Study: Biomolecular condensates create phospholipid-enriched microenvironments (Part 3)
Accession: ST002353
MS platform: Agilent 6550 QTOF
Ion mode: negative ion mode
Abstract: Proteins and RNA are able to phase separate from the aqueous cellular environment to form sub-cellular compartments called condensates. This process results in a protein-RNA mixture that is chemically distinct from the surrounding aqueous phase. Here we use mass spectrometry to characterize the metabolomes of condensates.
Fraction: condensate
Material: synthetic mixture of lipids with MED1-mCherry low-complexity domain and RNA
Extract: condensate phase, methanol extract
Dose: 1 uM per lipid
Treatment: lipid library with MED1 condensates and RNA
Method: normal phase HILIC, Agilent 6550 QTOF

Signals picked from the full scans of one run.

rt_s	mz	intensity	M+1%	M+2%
1362	247.940	1.8e4	-	-
1365	442.871	3.0e4	-	-
1369	271.940	3.5e4	-	-
1369	274.934	2.9e4	-	-
1370	294.890	1.8e4	-	-
1370	427.882	1.5e4	-	-
1371	362.895	3.5e4	-	-
1371	285.959	1.2e4	-	-
1372	482.886	3.6e4	-	-
1372	647.825	1.7e4	-	-
1372	157.001	1.4e4	-	-
1373	234.923	3.3e4	-	-
1374	286.954	4.1e4	-	-
1374	562.857	4.1e4	43	-
1374	454.888	3.9e4	-	-
1374	692.828	3.6e4	-	-
1374	453.998	3.0e4	-	-
1374	586.859	2.7e4	-	-
1374	361.898	1.8e4	-	-
1374	378.943	1.5e4	-	-
1375	561.860	2.7e4	-	-
1375	424.912	2.3e4	-	-
1375	665.834	2.1e4	-	-
1375	648.822	2.0e4	-	-
1375	601.871	1.8e4	-	-
1375	500.887	1.7e4	-	-
1376	543.850	3.1e4	-	-
1376	453.892	2.1e4	-	-
1376	303.189	2.0e4	-	-
1376	795.804	1.8e4	-	-
1377	259.921	4.5e4	-	-
1377	233.925	4.1e4	-	-
1377	290.948	3.6e4	-	-
1377	691.830	3.4e4	-	-
1377	666.831	2.7e4	-	-
1377	499.894	2.2e4	-	-
1377	693.828	2.2e4	-	-
1377	545.847	2.0e4	-	-
1377	796.802	1.8e4	-	-
1377	407.940	1.7e4	-	-
1377	253.144	1.5e4	-	-
1378	260.919	4.4e4	-	-
1378	497.898	3.4e4	-	-
1378	301.932	3.2e4	-	-
1378	324.190	1.4e4	-	-
1378	304.927	1.4e4	-	-
1379	273.937	3.1e4	-	-
1379	396.866	2.9e4	-	-
1379	378.913	2.7e4	-	-
1379	366.927	1.7e4	-	-
1379	312.902	1.7e4	-	-
1379	487.877	1.6e4	-	-
1379	188.972	1.5e4	-	-
1379	346.935	1.5e4	-	-
1380	602.869	2.3e4	-	-
1380	455.889	1.5e4	-	-
1381	408.937	3.6e4	-	-
1381	260.955	2.4e4	-	-
1381	365.930	2.4e4	-	-
1382	383.903	1.6e4	-	-
1383	198.955	3.1e4	-	-
1384	248.938	1.7e4	-	-
1385	690.833	1.7e4	-	-
1385	423.916	1.6e4	-	-
1386	405.158	3.8e4	-	-
1387	315.948	2.5e4	-	-
1387	363.933	2.2e4	-	-
1387	121.031	1.7e4	-	-
1388	330.919	2.3e4	-	-
1388	330.959	1.6e4	-	-
1389	406.902	2.0e4	-	-
1389	486.053	1.9e4	-	-
1389	253.144	1.6e4	-	-
1390	212.971	3.2e4	-	-
1390	320.118	3.0e4	-	-
1391	275.165	1.7e4	-	-
1392	381.977	1.6e4	-	-
1394	488.052	2.0e4	-	-
1398	285.987	2.7e4	-	-
1400	313.055	2.0e4	-	-
1422	76.970	1.8e4	-	-
1423	233.080	3.4e4	-	-
1423	261.109	2.8e4	-	-
1425	612.208	2.2e4	-	-
1437	387.024	1.9e4	-	-
1450	76.970	1.6e4	-	-
1451	274.076	1.4e4	-	-
1460	261.074	1.4e4	-	-
1462	303.185	1.6e4	-	-
1465	247.094	3.8e4	-	-
1465	137.992	1.8e4	-	-
1469	367.212	1.4e4	-	-
1474	167.019	1.4e4	-	-
1474	261.073	1.3e4	-	-
1476	226.988	1.5e4	-	-
1478	262.068	2.3e4	-	-
1482	373.009	2.4e4	-	-
1482	233.083	2.2e4	-	-
1483	289.261	1.7e4	-	-
1498	152.007	1.8e4	-	-
1504	61.017	1.4e4	-	-
1505	391.008	1.2e4	-	-
1510	120.977	1.2e4	-	-
1511	226.989	1.3e4	-	-
1514	226.991	1.1e4	-	-
1520	167.019	1.5e4	-	-
1523	270.994	1.0e4	-	-
1526	349.063	1.8e4	-	-
1527	300.986	8.6e3	-	-
1528	335.047	2.6e4	-	-
1528	357.028	1.2e4	-	-
1531	179.000	3.0e4	-	-
1532	163.988	1.9e4	-	-
1532	263.164	6.0e3	-	-
1534	663.135	9.6e3	-	-
1535	164.985	3.6e4	-	-
1535	193.031	1.3e4	-	-
1535	308.999	5.8e3	-	-
1535	165.985	5.3e3	-	-
1536	178.004	1.4e4	-	-
1536	281.157	5.5e3	-	-
1538	297.006	2.1e4	-	-
1538	641.153	1.2e4	-	-
1539	208.992	2.2e4	-	-
1539	166.982	6.8e3	-	-
1539	143.022	6.2e3	-	-
1539	391.173	5.2e3	-	-
1540	627.137	9.0e3	-	-
1540	210.988	8.2e3	-	-
1540	254.995	7.6e3	-	-
1540	323.002	4.3e3	-	-
1540	282.012	4.2e3	-	-
1541	224.008	7.5e3	-	-
1542	296.009	2.3e4	-	-
1542	354.031	1.6e4	-	-
1542	355.026	1.1e4	-	-
1542	225.003	8.6e3	-	-
1542	268.013	8.4e3	-	-
1542	253.999	6.9e3	-	-
1542	293.015	5.7e3	-	-
1542	294.015	4.9e3	-	-
1542	283.010	3.9e3	-	-
1543	310.024	3.9e4	-	-
1543	251.008	8.3e3	-	-
1543	209.992	7.6e3	-	-
1543	207.000	5.7e3	-	-
1543	277.999	5.3e3	-	-
1543	633.186	4.7e3	-	-
1543	298.007	4.5e3	-	-
1543	405.158	3.7e3	-	-
1543	687.075	3.1e3	-	-
1544	309.027	2.0e4	-	-
1544	207.995	1.5e4	-	-
1544	295.012	1.3e4	-	-
1544	353.032	9.2e3	-	-
1544	336.022	4.0e3	-	-
1544	322.006	3.5e3	-	-
1544	321.006	3.1e3	-	-
1545	252.003	2.1e4	-	-
1545	222.011	1.5e4	-	-
1545	192.991	6.7e3	-	-
1545	127.002	6.6e3	-	-
1545	679.108	6.4e3	-	-
1545	463.180	5.3e3	-	-
1545	278.996	5.1e3	-	-
1545	416.020	3.6e3	-	-
1545	447.038	2.9e3	-	-
1546	266.017	3.1e4	-	-
1546	223.010	2.1e4	-	-
1546	337.015	4.0e3	-	-
1546	606.158	3.9e3	-	-
1546	381.017	3.4e3	-	-
1546	356.030	3.0e3	-	-
1546	81.070	2.9e3	-	-
1547	269.006	7.5e3	-	-
1547	279.049	4.6e3	-	-
1547	269.211	4.4e3	-	-
1547	620.174	4.1e3	-	-
1547	243.989	3.8e3	-	-
1547	273.003	3.6e3	-	-
1547	971.199	3.5e3	-	-
1547	458.990	3.4e3	-	-
1547	208.031	3.2e3	-	-
1548	701.090	4.1e3	-	-
1548	352.032	3.7e3	-	-
1549	226.994	1.1e4	-	-
1549	162.043	8.6e3	-	-
1549	312.021	6.6e3	-	-
1550	163.040	1.5e4	-	-
1550	236.041	1.4e4	-	-
1550	235.041	1.2e4	-	-
1550	665.094	5.2e3	-	-
1550	107.018	5.2e3	-	-
1550	207.046	4.4e3	-	-
1550	957.184	3.5e3	-	-
1550	483.206	2.8e3	-	-
1551	289.219	5.7e3	-	-
1552	191.034	1.3e4	-	-
1552	681.068	6.9e3	-	-
1552	308.037	6.1e3	-	-
1552	658.129	4.4e3	-	-
1552	350.052	3.7e3	-	-
1552	204.992	3.7e3	-	-
1552	400.202	3.7e3	-	-
1552	442.191	3.4e3	-	-
1552	403.022	3.1e3	-	-
1553	233.043	2.7e4	-	-
1553	179.015	9.0e3	-	-
1553	695.082	8.0e3	-	-
1553	101.024	6.8e3	-	-
1553	717.064	5.0e3	-	-
1553	671.141	4.6e3	-	-
1553	177.055	4.6e3	-	-
1553	703.049	4.3e3	-	-
1553	287.026	3.9e3	-	-
1553	177.092	3.9e3	-	-
1553	172.987	3.6e3	-	-
1553	144.032	3.0e3	-	-
1554	42.002	1.7e4	-	-
1554	361.257	3.8e3	-	-
1555	436.979	1.0e4	47	44
1555	227.093	1.0e4	-	-
1555	236.104	7.9e3	-	-
1555	327.181	7.2e3	-	-
1555	243.151	7.2e3	-	-
1555	733.038	7.0e3	-	-
1555	299.150	6.5e3	-	-
1555	138.020	6.4e3	-	-
1555	166.062	6.1e3	-	-
1555	687.116	5.1e3	-	-
1555	313.165	5.1e3	-	-
1555	440.993	5.0e3	-	-
1555	289.177	4.9e3	-	-
1555	485.200	4.8e3	-	-
1555	484.203	4.5e3	-	-
1555	463.015	4.2e3	-	-
1555	981.018	4.2e3	-	-
1555	443.188	3.9e3	-	-
1555	257.103	3.8e3	-	-
1555	183.103	3.8e3	-	-
1555	128.998	3.6e3	-	-
1555	161.047	3.6e3	-	-
1555	303.145	3.4e3	-	-
1555	372.166	3.4e3	-	-
1556	366.996	3.2e4	-	-
1556	145.098	2.2e4	-	-
1556	252.133	1.8e4	-	-
1556	381.011	1.8e4	-	-
1556	369.192	1.8e4	-	-
1556	418.031	1.7e4	-	-
1556	325.166	1.7e4	-	-
1556	179.071	1.7e4	-	-
1556	237.147	1.5e4	-	-
1556	164.041	1.5e4	-	-
1556	235.096	1.5e4	-	-
1556	265.180	1.5e4	25	-
1556	281.156	1.4e4	-	-
1556	167.071	1.4e4	-	-
1556	339.181	1.4e4	-	-
1556	655.420	1.2e4	51	-
1556	367.176	1.1e4	-	-
1556	279.160	1.1e4	-	-
1556	228.134	1.0e4	-	-
1556	168.030	1.0e4	-	-
1556	395.243	9.6e3	-	-
1556	203.035	9.4e3	-	-
1556	235.133	8.8e3	-	-
1556	213.113	8.5e3	-	-
1556	198.041	8.4e3	-	-
1556	697.041	8.4e3	-	-
1556	345.053	8.3e3	-	-
1556	211.098	8.2e3	-	-
1556	254.147	8.1e3	-	-
1556	351.181	8.0e3	-	-
1556	266.149	7.9e3	-	-
1556	368.215	7.9e3	-	-
1556	267.087	7.8e3	-	-
1556	253.107	7.6e3	-	-
1556	209.082	7.5e3	-	-
1556	249.114	7.4e3	-	-
1556	285.169	7.2e3	-	-
1556	388.980	6.8e3	-	-
1556	266.111	6.8e3	-	-
1556	267.123	6.7e3	-	-
1556	282.106	6.3e3	-	-
1556	341.196	6.2e3	-	-
1556	356.171	6.2e3	-	-
1556	347.131	6.0e3	-	-
1556	165.092	6.0e3	-	-
1556	213.076	5.8e3	-	-
1556	353.195	5.6e3	-	-
1556	267.158	5.4e3	-	-
1556	308.158	5.1e3	-	-
1556	734.999	4.8e3	-	-
1556	220.102	4.1e3	-	-
1556	125.061	4.0e3	-	-
1556	458.989	3.8e3	-	-
1556	426.984	3.8e3	-	-
1556	271.152	3.6e3	-	-
1556	221.118	3.5e3	-	-
1556	196.986	3.1e3	-	-
1557	103.023	2.0e4	-	-
1557	673.100	1.7e4	-	-
1557	194.090	1.5e4	-	-
1557	208.142	1.5e4	-	-
1557	131.071	1.5e4	-	-
1557	295.156	1.4e4	-	-
1557	120.035	1.4e4	-	-
1557	711.055	1.1e4	-	-
1557	115.040	1.0e4	-	-
1557	345.151	1.0e4	-	-
1557	229.011	9.2e3	-	-
1557	270.142	7.9e3	-	-
1557	173.081	7.9e3	-	-
1557	283.118	7.8e3	-	-
1557	226.147	5.4e3	-	-
1557	127.042	5.0e3	-	-
1557	341.161	4.8e3	-	-
1557	416.023	4.5e3	-	-
1558	237.054	4.3e4	-	-
1558	399.200	1.7e4	-	-
1558	351.021	1.7e4	-	-
1558	659.085	1.7e4	-	-
1558	429.211	1.6e4	-	-
1558	416.198	1.2e4	-	-
1558	155.071	1.0e4	-	-
1558	428.214	9.5e3	-	-
1558	398.202	9.0e3	-	-
1558	649.159	8.6e3	-	-
1558	212.137	7.5e3	-	-
1558	183.004	6.0e3	-	-
1558	201.038	5.1e3	-	-
1559	635.144	2.6e4	25	-
1559	159.066	1.4e4	-	-
1559	187.096	1.0e4	-	-
1559	365.035	9.5e3	-	-
1559	196.026	9.2e3	-	-
1559	100.012	7.0e3	-	-
1559	213.149	6.9e3	-	-
1559	987.173	6.6e3	-	-
1559	178.018	6.4e3	-	-
1559	213.037	5.8e3	-	-
1560	192.034	2.7e4	-	-
1560	657.126	1.6e4	-	-
1560	192.991	9.9e3	-	-
1560	287.036	9.1e3	-	-
1560	347.168	8.5e3	-	-
1560	973.156	7.9e3	-	-
1560	222.021	7.4e3	-	-
1560	34.968	7.4e3	-	-
1560	248.039	6.8e3	-	-
1560	210.990	6.1e3	-	-
1561	130.994	1.7e4	-	-
1561	351.046	1.1e4	-	-
1561	247.043	5.7e3	-	-
1562	643.111	2.3e4	30	-
1562	350.052	1.5e4	-	-
1562	145.044	1.3e4	-	-
1562	142.994	1.1e4	-	-
1562	971.198	8.4e3	-	-
1562	203.946	6.1e3	-	-
1563	935.201	1.8e4	-	-
1563	249.034	8.2e3	-	-
1563	280.042	7.8e3	-	-
1563	289.033	7.8e3	-	-
1563	348.056	7.4e3	-	-
1563	365.030	6.8e3	-	-
1563	408.992	6.4e3	-	-
1563	269.003	6.3e3	-	-
1563	251.013	6.2e3	-	-
1563	406.095	6.0e3	-	-
1564	161.936	7.1e3	-	-
1565	303.054	1.6e4	-	-
1565	176.999	1.1e4	-	-
1565	143.034	7.0e3	-	-
1565	247.039	6.7e3	-	-
1565	103.039	6.7e3	-	-
1566	957.183	1.3e4	-	-
1566	431.090	7.0e3	-	-
1566	413.207	6.7e3	-	-
1568	102.006	9.4e3	-	-
1568	325.196	8.8e3	-	-
1568	936.204	7.1e3	-	-
1568	444.109	7.0e3	-	-
1568	115.004	6.7e3	-	-
1569	641.152	2.1e4	-	-
1569	349.057	1.6e4	-	-
1569	332.041	9.9e3	-	-
1569	285.076	6.2e3	-	-
1570	259.001	7.8e3	-	-
1571	117.056	1.3e4	-	-
1571	165.020	8.9e3	-	-
1571	343.004	7.1e3	-	-
1572	297.170	1.1e4	-	-
1573	151.076	1.1e4	-	-
1573	259.079	8.9e3	-	-
1574	203.946	8.3e3	-	-
1574	227.163	7.2e3	-	-
1574	201.025	7.1e3	-	-
1574	636.084	7.0e3	-	-
